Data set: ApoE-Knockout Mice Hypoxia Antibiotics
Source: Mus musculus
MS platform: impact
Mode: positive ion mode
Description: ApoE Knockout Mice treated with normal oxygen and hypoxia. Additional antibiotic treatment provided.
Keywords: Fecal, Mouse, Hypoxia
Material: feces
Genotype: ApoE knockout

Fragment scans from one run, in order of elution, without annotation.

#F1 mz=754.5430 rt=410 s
184.074=1.00 / 185.077=0.11 / 86.099=0.11 / 221.081=0.08 / 615.571=0.08 / 752.523=0.08 / 308.307=0.07 / 105.072=0.06 / 119.082=0.06 / 243.216=0.05 / 191.143=0.05 / 221.209=0.05 / 233.118=0.05 / 451.290=0.05 / 217.165=0.05 / 752.429=0.05 / 187.111=0.05 / 249.105=0.05 / 337.228=0.05 / 308.174=0.04 / 421.296=0.04 / 169.099=0.04 / 195.139=0.04 / 409.283=0.04 / 81.069=0.04 / 433.228=0.04 / 534.720=0.04 / 189.118=0.04 / 355.257=0.04 / 186.076=0.03 / 368.334=0.03 / 161.134=0.03 / 480.272=0.03 / 751.595=0.03 / 107.087=0.03 / 367.315=0.03

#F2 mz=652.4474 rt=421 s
218.154=1.00 / 435.301=0.87 / 436.302=0.27 / 219.152=0.18 / 184.073=0.13 / 282.282=0.10 / 283.284=0.09 / 264.264=0.08 / 634.605=0.07 / 209.040=0.07 / 252.272=0.06 / 636.644=0.06 / 184.043=0.06 / 393.245=0.06 / 437.310=0.06 / 158.128=0.05 / 123.121=0.05 / 387.250=0.05 / 437.257=0.05 / 619.600=0.05 / 123.077=0.05 / 551.277=0.05 / 124.993=0.05 / 220.146=0.05 / 446.283=0.05 / 551.336=0.05 / 641.334=0.05 / 105.074=0.05 / 269.270=0.05 / 279.086=0.05 / 351.163=0.05 / 178.121=0.04 / 185.080=0.04 / 236.233=0.04 / 240.086=0.04 / 333.204=0.04

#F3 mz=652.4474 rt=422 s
218.153=1.00 / 435.299=0.73 / 436.304=0.25 / 219.156=0.24 / 184.073=0.11 / 178.123=0.09 / 437.310=0.07 / 419.260=0.06 / 495.259=0.05 / 650.540=0.05 / 636.407=0.05 / 264.272=0.04 / 314.287=0.04 / 89.060=0.04 / 301.302=0.04 / 551.330=0.04 / 162.096=0.04 / 265.269=0.04 / 435.221=0.04 / 247.067=0.03 / 381.387=0.03 / 394.210=0.03 / 436.226=0.03 / 593.393=0.03 / 149.076=0.03 / 203.128=0.03 / 247.020=0.03 / 282.274=0.03 / 298.221=0.03 / 336.209=0.03 / 429.296=0.03 / 433.308=0.03 / 95.088=0.03 / 185.078=0.03 / 197.134=0.03 / 315.264=0.03

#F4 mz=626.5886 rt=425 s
314.286=1.00 / 266.283=0.63 / 624.032=0.52 / 297.262=0.36 / 623.033=0.34 / 315.277=0.33 / 267.288=0.32 / 608.592=0.28 / 609.583=0.22 / 95.087=0.20 / 578.593=0.20 / 109.100=0.17 / 316.283=0.15 / 415.980=0.14 / 332.300=0.13 / 311.295=0.12 / 226.216=0.10 / 579.576=0.10 / 540.992=0.09 / 252.268=0.09 / 539.990=0.09 / 237.235=0.09 / 333.288=0.09 / 249.258=0.09 / 222.111=0.08 / 253.237=0.08 / 439.314=0.08 / 171.071=0.08 / 328.318=0.08 / 493.337=0.08 / 283.263=0.08 / 357.709=0.08 / 580.603=0.08 / 123.119=0.08 / 287.239=0.08 / 327.078=0.08

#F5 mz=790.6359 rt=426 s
184.073=1.00 / 610.575=0.23 / 282.278=0.19 / 611.577=0.15 / 185.076=0.14 / 628.577=0.13 / 264.269=0.10 / 125.002=0.07 / 592.571=0.06 / 265.252=0.06 / 283.284=0.06 / 98.986=0.05 / 629.582=0.05 / 599.507=0.04 / 328.319=0.04 / 184.038=0.04 / 300.289=0.04 / 788.620=0.04 / 310.322=0.04 / 744.144=0.03 / 252.266=0.03 / 612.593=0.03 / 282.212=0.03 / 86.062=0.03 / 166.032=0.03 / 592.520=0.03 / 86.097=0.03 / 105.054=0.03 / 263.168=0.03 / 400.339=0.03 / 123.123=0.03 / 165.166=0.03 / 292.282=0.03 / 99.069=0.03 / 151.152=0.03 / 283.220=0.03

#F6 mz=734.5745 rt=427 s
554.513=1.00 / 282.278=0.80 / 184.073=0.50 / 264.266=0.30 / 555.514=0.25 / 572.525=0.25 / 300.290=0.23 / 265.251=0.17 / 536.504=0.16 / 283.284=0.14 / 318.295=0.12 / 272.251=0.11 / 518.494=0.09 / 314.267=0.09 / 573.521=0.08 / 266.257=0.08 / 284.290=0.08 / 252.268=0.07 / 311.286=0.07 / 344.278=0.07 / 537.501=0.06 / 254.285=0.06 / 556.515=0.06 / 94.077=0.06 / 137.134=0.05 / 574.528=0.05 / 133.092=0.05 / 254.253=0.05 / 556.639=0.05 / 185.074=0.05 / 270.287=0.05 / 301.294=0.05 / 445.462=0.05 / 253.249=0.05 / 76.070=0.05 / 114.088=0.05

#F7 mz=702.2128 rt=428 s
184.073=1.00 / 355.069=0.78 / 359.028=0.44 / 223.063=0.43 / 299.062=0.40 / 285.009=0.25 / 356.070=0.24 / 225.042=0.20 / 371.100=0.19 / 357.064=0.18 / 429.085=0.18 / 167.055=0.16 / 303.018=0.15 / 360.028=0.14 / 300.061=0.12 / 281.051=0.11 / 341.016=0.11 / 297.082=0.10 / 373.082=0.09 / 224.067=0.09 / 266.999=0.09 / 361.025=0.08 / 430.090=0.08 / 185.077=0.07 / 301.058=0.07 / 286.009=0.06 / 431.086=0.06 / 374.081=0.05 / 207.029=0.05 / 287.008=0.05 / 305.015=0.05 / 268.979=0.05 / 445.114=0.04 / 283.045=0.04 / 239.097=0.04 / 358.065=0.04

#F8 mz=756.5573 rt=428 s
184.073=1.00 / 756.558=0.71 / 233.139=0.03 / 92.045=0.02 / 533.349=0.02 / 98.984=0.02 / 153.122=0.02 / 266.259=0.02 / 313.179=0.02 / 86.096=0.02 / 99.079=0.02 / 183.966=0.02 / 452.179=0.02 / 166.070=0.02 / 244.173=0.02 / 576.489=0.02 / 512.323=0.02

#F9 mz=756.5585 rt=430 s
184.074=1.00 / 756.554=0.42 / 125.001=0.10 / 86.097=0.05 / 185.076=0.04 / 243.151=0.03 / 165.084=0.03 / 219.159=0.03 / 236.231=0.03 / 462.271=0.02 / 135.117=0.02 / 146.973=0.02 / 149.127=0.02 / 209.129=0.02 / 371.265=0.02 / 243.172=0.02 / 304.181=0.02 / 95.063=0.02 / 123.112=0.02 / 133.100=0.02 / 480.274=0.02 / 753.564=0.02

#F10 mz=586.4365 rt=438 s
474.312=1.00 / 418.252=0.36 / 530.372=0.36 / 475.314=0.18 / 586.431=0.15 / 362.188=0.13 / 531.381=0.12 / 306.124=0.12 / 113.056=0.11 / 558.016=0.11 / 263.243=0.11 / 419.256=0.11 / 262.210=0.10 / 299.155=0.10 / 177.114=0.09 / 327.193=0.09 / 476.289=0.08 / 584.548=0.07 / 476.003=0.07 / 299.130=0.06 / 419.197=0.06 / 530.302=0.06

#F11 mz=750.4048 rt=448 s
709.379=1.00 / 710.380=0.38 / 711.374=0.31 / 184.077=0.18 / 712.383=0.15 / 711.270=0.10 / 157.111=0.09 / 569.458=0.09 / 146.980=0.08 / 386.283=0.07 / 695.327=0.07 / 283.174=0.07 / 364.270=0.07 / 498.352=0.07 / 542.337=0.07 / 725.500=0.07 / 125.098=0.06 / 188.070=0.06 / 267.264=0.06 / 363.229=0.06 / 115.075=0.06 / 184.030=0.06 / 282.281=0.06 / 665.472=0.06 / 135.116=0.06 / 117.090=0.06 / 709.471=0.05 / 747.561=0.05 / 505.344=0.04 / 708.945=0.04 / 713.396=0.04

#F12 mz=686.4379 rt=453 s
686.438=1.00 / 505.333=0.09 / 282.279=0.08 / 389.252=0.07 / 447.289=0.07 / 621.412=0.06 / 409.264=0.06 / 563.374=0.05 / 666.632=0.05 / 313.192=0.05 / 563.311=0.05 / 680.466=0.05 / 117.091=0.05 / 619.401=0.05 / 679.449=0.05 / 564.381=0.05 / 448.291=0.04 / 679.394=0.04 / 496.308=0.04 / 498.273=0.04 / 506.351=0.03 / 97.058=0.03 / 173.113=0.03 / 193.120=0.03 / 161.122=0.03 / 351.230=0.03 / 438.791=0.03 / 445.275=0.03 / 632.426=0.03 / 525.869=0.03 / 477.259=0.03 / 610.390=0.03 / 681.967=0.03 / 380.736=0.03 / 408.274=0.03 / 467.806=0.03
